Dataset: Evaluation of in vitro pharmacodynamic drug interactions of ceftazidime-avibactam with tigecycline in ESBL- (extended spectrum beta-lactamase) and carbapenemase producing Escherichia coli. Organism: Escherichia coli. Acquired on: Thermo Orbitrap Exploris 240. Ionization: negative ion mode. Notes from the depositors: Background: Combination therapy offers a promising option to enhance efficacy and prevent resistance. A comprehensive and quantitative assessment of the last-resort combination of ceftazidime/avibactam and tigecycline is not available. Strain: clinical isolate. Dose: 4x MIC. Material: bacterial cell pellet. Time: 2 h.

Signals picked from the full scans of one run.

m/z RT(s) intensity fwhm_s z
133.9919 436 7.1e4 13 -
217.0032 436 2.0e6 19 1
202.0265 436 3.0e5 20 -
242.9666 436 1.2e5 16 -
197.8524 437 6.3e5 16 1
235.9738 437 3.9e5 19 -
229.0831 437 2.1e5 6 -
201.8484 437 1.3e5 15 -
236.9714 437 8.6e4 18 -
247.9439 437 2.2e5 7 -
242.9271 437 2.2e5 7 -
244.9241 437 1.2e5 9 -
170.8283 437 1.0e5 6 -
132.8680 438 8.4e5 5 -
234.9760 438 2.1e5 16 -
261.8925 438 1.5e5 5 -
249.9410 438 1.5e5 8 -
367.8928 438 1.3e5 2 -
365.8959 438 1.3e5 4 -
189.8582 438 1.2e5 6 -
263.8896 438 1.0e5 3 -
299.8663 438 9.1e4 5 -
297.8693 438 7.5e4 5 -
173.8314 439 7.7e5 4 -
153.8688 439 6.6e5 4 -
155.8659 439 4.5e5 4 -
203.0232 439 3.9e5 21 1
201.8022 439 2.7e5 4 -
193.8157 439 2.0e5 3 -
187.8611 439 1.7e5 6 -
154.8689 439 7.7e4 5 -
134.8948 439 1.4e6 3 -
134.8663 439 3.0e5 11 -
190.8595 439 2.8e5 3 -
136.8634 439 2.3e5 9 -
171.0664 439 1.2e5 12 -
174.8272 440 1.2e6 8 -
176.8263 440 1.2e6 7 -
164.8363 440 7.7e5 7 -
136.8918 440 4.3e5 18 -
134.8651 440 4.2e5 24 -
175.8285 440 3.1e5 7 -
192.8565 440 2.0e5 4 -
178.8233 440 1.3e5 6 -
331.1500 440 1.2e5 3 -
96.9698 440 9.5e4 21 -
128.8923 441 1.4e6 2 -
189.8615 441 3.4e5 3 -
169.8340 441 1.6e5 7 -
191.8590 441 1.4e5 3 -
212.9958 441 1.4e5 9 -
171.8318 441 1.0e5 3 -
253.8269 441 9.4e4 3 -
193.8541 441 9.2e4 3 -
300.7490 441 7.7e4 4 -
258.8192 441 7.4e4 3 -
167.8346 441 1.7e6 9 -
257.8193 441 1.1e6 3 -
166.8351 441 1.1e6 8 -
255.8223 441 1.1e6 4 -
186.9248 441 4.1e5 4 -
161.8425 441 4.0e5 28 -
259.8163 441 3.7e5 5 -
194.9060 441 2.9e5 5 -
169.8316 441 2.2e5 4 -
135.8949 441 1.5e5 31 -
206.9746 441 1.5e5 4 -
219.8455 441 1.4e5 4 -
207.9789 441 1.0e5 7 -
221.8426 441 9.6e4 5 -
181.9529 441 9.1e4 7 -
132.9003 441 7.3e4 6 -
159.9056 442 1.5e6 4 1
134.8948 442 1.3e6 26 -
158.8469 442 2.2e5 11 -
179.9557 442 2.1e5 7 -
213.8799 442 8.9e4 3 -
203.1039 442 7.7e4 4 -
157.0257 442 7.2e4 4 -
61.0181 442 2.0e6 6 -
129.8931 442 3.6e5 4 -
214.9929 442 1.0e5 4 -
92.9281 444 8.2e5 6 -
132.8680 444 5.0e5 15 -
94.9251 446 7.3e5 7 -
134.8838 446 2.0e5 10 -
164.8373 446 4.2e5 8 -
152.9368 446 3.4e5 32 1
146.8669 446 2.0e5 20 -
170.9114 446 1.4e5 39 -
336.8988 447 2.1e5 18 1
174.9644 447 1.0e5 8 -
440.9926 447 8.1e4 11 -
172.9580 447 6.3e5 5 -
302.9281 447 8.8e4 13 -
211.9314 447 7.7e4 9 -
92.9281 448 1.5e6 10 -
330.9191 448 1.2e6 15 1
94.9252 448 9.8e5 13 -
276.9780 448 8.9e5 14 -
276.9317 448 5.5e5 14 -
278.9751 448 3.7e5 14 -
159.8454 448 3.6e5 24 -
329.9229 448 3.0e5 15 -
154.9339 448 2.8e5 30 -
288.9090 448 2.0e5 24 -
275.9354 448 1.4e5 15 -
241.0015 448 1.3e5 14 -
217.0300 448 1.2e5 11 -
360.9353 448 9.4e4 12 -
216.9651 448 9.0e4 14 -
61.0182 449 1.5e6 4 -
210.9318 449 1.1e6 19 -
312.9085 449 9.6e5 16 -
232.9248 449 5.0e5 16 -
300.9681 449 3.1e5 18 -
311.9122 449 2.5e5 16 -
275.9817 449 2.5e5 11 -
257.9249 449 2.0e5 14 -
166.9839 449 1.7e5 18 -
380.9059 449 1.3e5 14 1
328.1688 449 1.2e5 10 1
236.9282 449 1.1e5 10 -
277.9314 449 9.4e4 14 -
404.9423 449 8.1e4 14 -
315.9052 449 8.1e4 15 -
324.9450 449 7.7e4 14 -
287.9117 449 7.5e4 22 -
128.0355 450 5.7e5 3 -
277.9779 450 1.6e5 14 1
174.9643 450 1.5e5 3 -
251.9453 450 1.5e5 15 -
200.9514 450 1.0e5 13 -
364.8899 450 8.1e4 16 -
328.9592 450 7.6e4 15 -
162.8394 451 2.0e6 4 -
293.1760 451 1.2e6 15 1
250.9817 451 6.8e5 14 -
117.0195 451 5.5e5 3 -
314.9056 451 3.9e5 16 -
220.9712 451 3.0e5 16 -
209.9343 451 2.6e5 19 -
329.1529 451 2.5e5 14 -
173.0044 451 2.4e5 9 -
234.9312 451 2.1e5 15 -
319.0080 451 1.6e5 9 -
196.9945 451 1.5e5 13 -
265.0378 451 1.3e5 10 -
268.9015 451 1.2e5 14 -
253.9419 451 1.2e5 14 -
72.9432 451 1.1e5 12 -
308.0713 451 1.1e5 6 -
299.9718 451 8.8e4 16 -
434.8930 451 8.0e4 14 -
251.9813 451 7.6e4 8 -
198.9545 451 1.7e6 14 -
314.9579 451 1.2e6 6 -
180.0668 451 9.7e5 6 1
316.9549 451 8.1e5 6 -
185.0836 451 6.1e5 6 -
252.9417 451 6.0e5 14 -
215.0330 451 3.4e5 11 1
260.0195 451 2.7e5 7 -
313.9601 451 2.4e5 8 -
254.9387 451 2.3e5 14 -
241.0307 451 2.2e5 8 -
154.9476 451 2.1e5 14 -
315.9565 451 2.1e5 7 -
300.0409 451 1.8e5 4 -
96.9222 451 1.7e5 14 -
199.9541 451 1.6e5 14 -
222.9909 451 1.5e5 13 -
197.0570 451 1.5e5 5 -
318.9520 451 1.3e5 6 -
262.0166 451 1.2e5 6 -
321.9508 451 1.1e5 5 -
175.0015 451 1.1e5 10 -
368.0384 451 1.1e5 6 -
236.1056 451 1.0e5 15 -
281.0100 451 1.0e5 11 -
280.9380 451 9.5e4 15 -
356.9158 451 8.7e4 13 -
243.0276 451 8.3e4 8 -
211.9315 451 8.3e4 4 -
317.9528 451 7.9e4 7 -
278.9286 451 7.2e4 14 -
234.9215 451 7.2e4 8 -
264.0642 451 7.2e4 4 -
176.9614 451 7.2e4 13 -
222.0636 452 8.8e5 6 -
252.9787 452 3.0e5 14 -
224.0607 452 2.8e5 6 -
244.0455 452 2.4e5 6 -
313.9085 452 2.2e5 16 -
431.1273 452 2.0e5 8 1
169.0604 452 1.6e5 6 -
222.9682 452 1.3e5 16 -
203.1040 452 1.1e5 5 -
319.9541 452 1.1e5 4 -
306.0768 452 9.9e4 12 -
166.0545 452 8.0e4 9 -
323.9485 452 7.8e4 6 -
173.9576 452 7.7e4 15 -
231.0719 452 2.0e5 8 -
70.9461 452 1.3e5 13 -
308.9377 452 7.7e4 7 -
154.0607 453 8.7e4 10 -
246.0426 453 8.3e4 6 -
310.9348 453 7.3e4 6 -
162.8393 454 1.9e6 2 -
229.0831 454 1.4e6 6 1
280.0096 454 9.4e5 10 -
133.0523 454 8.5e5 4 -
282.0068 454 6.8e5 10 -
197.9581 454 3.9e5 14 -
199.0458 454 2.4e5 9 -
185.0570 454 2.1e5 6 -
284.0040 454 1.7e5 11 -
276.0571 454 1.1e5 6 -
211.9316 454 7.4e4 2 -
258.9211 454 6.9e5 15 -
259.9208 454 1.2e5 16 -
117.0195 455 1.5e6 7 1
89.0245 455 7.1e5 10 -
131.0351 456 8.8e4 9 -
60.0173 456 1.5e6 3 -
164.8397 456 1.3e6 3 -
168.9143 456 1.8e5 41 -
292.9461 456 9.1e4 14 -
144.8699 457 2.1e5 18 -
250.9453 457 1.0e5 16 -
135.0760 457 7.4e4 16 -
61.0182 458 1.3e6 4 -
224.0405 458 4.0e5 4 -
286.9121 459 4.8e5 23 -
302.0178 459 1.3e5 4 -
223.0441 459 1.1e5 4 -
174.9644 459 9.9e4 4 -
212.9287 459 8.1e4 4 -
154.0578 459 4.0e5 69 -
136.8633 460 1.5e5 4 -
201.8022 460 1.4e5 12 -
249.1265 460 1.4e5 4 -
189.8614 460 7.9e4 3 -
156.0435 461 2.0e6 5 1
159.9056 461 1.4e6 4 -
173.8314 461 4.5e5 9 -
180.0879 461 2.7e5 6 -
167.8368 461 1.4e5 9 -
164.8363 461 8.9e5 6 -
259.8163 461 2.1e5 9 -
146.0460 461 2.0e5 4 -
164.8398 462 2.1e6 6 -
141.0171 462 1.1e6 6 -
257.8193 462 7.0e5 8 -
132.8680 462 6.0e5 5 -
166.8367 462 5.8e5 7 -
186.9248 462 4.8e5 7 -
179.9557 462 2.6e5 9 1
202.0264 462 1.9e5 11 1
206.9747 462 1.8e5 6 -
219.8455 462 1.8e5 6 -
189.8615 462 1.3e5 5 -
161.9030 462 1.2e5 9 -
221.8425 462 1.1e5 7 -
234.9759 462 9.2e4 9 -
255.8222 462 7.0e5 8 -
175.8285 462 1.8e5 7 -
123.9022 462 7.9e4 10 -
217.0031 463 8.5e5 11 1
155.0019 463 2.3e5 13 -
235.9738 463 1.5e5 10 -
61.9873 463 7.3e4 7 -
61.0181 464 1.7e6 6 -
172.8323 464 5.3e5 6 -
203.0232 464 2.7e5 10 -
184.9343 464 1.3e5 4 -
133.0522 464 1.1e5 4 -
156.9910 464 2.8e5 9 -
202.0291 464 8.0e4 9 -
172.8425 464 7.9e4 7 -
156.9311 464 7.3e4 30 -
194.9060 465 2.1e5 11 -
170.8362 465 1.1e5 4 -
276.9780 466 2.7e5 7 -
300.9681 466 1.4e5 6 -
133.8872 466 1.2e5 8 -
278.9751 466 1.1e5 7 -
275.9817 466 7.4e4 6 -
157.9105 466 1.0e5 4 -
60.0173 467 1.9e6 3 -
61.0181 467 1.7e6 4 -
336.8987 467 1.3e5 6 1
258.9211 468 4.0e5 14 -
133.0522 468 3.0e5 4 -
198.9545 469 7.3e5 14 -
276.9317 469 3.4e5 14 -
197.9581 469 2.0e5 14 -
199.9541 469 8.3e4 14 -
187.0978 472 3.1e5 11 -
140.9760 472 8.5e4 9 -
142.9731 472 8.4e4 7 -
145.0508 472 2.6e5 9 1
99.0089 472 1.3e5 9 -
72.9432 472 1.0e5 7 -
102.0198 472 8.4e4 12 -
133.0522 473 5.5e5 6 -
116.0355 473 3.3e5 13 1
131.0351 473 2.8e5 9 1
112.9857 473 2.3e5 14 -
105.0195 473 2.1e5 10 -
70.9462 473 1.3e5 11 -
215.1290 473 8.6e4 10 -
129.0325 473 8.5e4 11 -
73.0296 474 6.9e5 13 1
88.0041 474 1.7e5 14 -
147.0679 474 8.2e4 10 -
201.1135 474 8.7e4 11 -
171.8343 474 7.8e4 2 -
75.0088 475 3.8e5 18 -
173.0821 475 2.5e5 11 1
159.0665 475 1.4e5 12 -
151.0263 475 1.3e5 12 -
142.0511 475 1.0e5 14 -
129.0195 476 8.7e4 9 -
275.9354 476 8.5e4 14 -
164.8398 476 9.2e5 5 -
252.9418 476 2.5e5 17 -
257.9249 476 1.1e5 14 -
60.0173 477 1.4e6 3 -
330.9193 477 7.6e5 6 1
329.9229 477 1.6e5 7 -
98.0248 477 1.0e5 34 -
254.9387 477 9.8e4 18 -
61.0182 477 1.3e6 3 -
132.8865 477 1.1e6 7 -
312.9086 477 4.9e5 6 1
286.9122 477 2.5e5 6 -
250.9818 477 2.1e5 6 -
300.9682 477 1.6e5 5 -
311.9123 477 1.5e5 6 -
252.9788 477 1.1e5 4 -
268.9016 477 7.7e4 5 -
251.9454 477 7.4e4 14 -
208.9348 478 1.3e6 4 -
159.9057 478 1.2e6 5 1
89.0245 478 1.1e6 24 -
170.0920 478 7.0e5 44 1
210.9318 478 5.4e5 4 -
276.9781 478 3.4e5 5 -
171.8344 478 2.4e5 4 -
209.9345 478 1.5e5 4 -
278.9752 478 1.3e5 5 -
146.0461 478 1.2e5 8 -
234.9312 478 1.1e5 17 -
215.0330 478 1.1e5 5 -
211.9316 478 7.7e4 2 -
145.0621 478 7.4e4 11 -
275.9818 478 7.4e4 5 -
134.8948 479 1.1e6 5 -
166.8351 479 6.6e5 4 -
136.8919 479 3.5e5 6 -
176.9812 479 2.7e5 9 -
269.2124 479 2.5e5 83 1
288.9091 479 9.2e4 6 -
186.1137 479 8.7e4 40 -
169.8316 479 7.8e4 6 -
162.8426 479 2.0e6 5 -
167.8346 479 9.6e5 5 -
192.9588 479 2.6e5 9 -
179.9558 479 2.6e5 4 1
194.9060 479 2.6e5 4 -
161.8425 479 2.4e5 6 -
101.0245 479 1.3e5 43 -
178.9785 479 1.3e5 10 -
135.8950 479 1.2e5 8 -
194.9558 479 9.8e4 6 -
187.0725 479 8.6e4 5 -
183.9273 479 8.2e4 3 -
186.9249 480 6.0e5 3 -
172.8322 480 5.3e5 6 -
166.8361 480 5.1e5 4 -
176.8263 480 4.5e5 5 -
206.9747 480 2.2e5 3 -
158.8469 480 1.9e5 5 -
219.8456 480 1.6e5 3 -
221.8426 480 1.2e5 3 -
90.0189 480 9.1e4 17 -
119.0351 480 8.3e4 22 -
112.8962 480 7.3e4 4 -
60.0173 481 2.2e6 5 1
257.8193 481 1.5e6 3 -
132.8680 481 7.0e5 6 -
259.8163 481 5.1e5 3 -
108.9021 481 5.0e5 8 -
110.8991 481 3.4e5 7 -
134.8650 481 3.4e5 7 -
134.8663 481 2.5e5 6 -
203.0232 481 2.2e5 9 -
132.9465 481 2.0e5 3 -
